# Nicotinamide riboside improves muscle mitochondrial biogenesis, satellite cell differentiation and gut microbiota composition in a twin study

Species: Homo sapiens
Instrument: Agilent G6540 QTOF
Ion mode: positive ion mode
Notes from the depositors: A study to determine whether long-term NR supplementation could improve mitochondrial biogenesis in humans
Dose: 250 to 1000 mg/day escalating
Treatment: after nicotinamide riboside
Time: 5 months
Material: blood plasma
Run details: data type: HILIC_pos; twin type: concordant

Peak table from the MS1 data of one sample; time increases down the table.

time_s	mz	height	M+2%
184	340.350	3.9e2	-
184	276.196	8.7e2	-
184	193.143	5.4e2	-
184	290.285	3.7e2	-
185	341.171	7.8e2	-
185	440.382	5.7e2	-
186	242.222	7.0e2	-
186	409.375	6.7e2	-
186	213.142	4.8e2	-
186	195.151	4.1e2	-
187	243.288	7.7e2	-
187	358.092	6.6e2	-
187	131.162	4.6e2	-
187	86.908	1.9e3	-
187	409.372	7.8e2	-
187	644.497	7.6e2	-
187	119.089	5.8e2	-
187	356.192	3.9e2	-
187	408.331	3.8e2	-
188	125.938	8.7e2	-
188	114.054	6.8e2	-
188	213.198	6.2e2	-
188	541.449	6.1e2	-
188	732.544	5.6e2	-
188	679.509	4.7e2	-
189	127.934	5.3e2	-
189	174.124	5.1e2	-
189	227.170	8.3e2	-
189	707.492	8.0e2	-
189	90.935	6.8e2	-
189	198.159	4.9e2	-
190	497.423	6.4e2	-
190	425.365	6.0e2	-
190	322.287	5.7e2	-
190	139.050	4.9e2	-
190	365.339	4.9e2	-
190	601.474	4.3e2	-
191	109.076	7.6e2	-
191	454.374	6.2e2	-
191	158.964	6.7e2	-
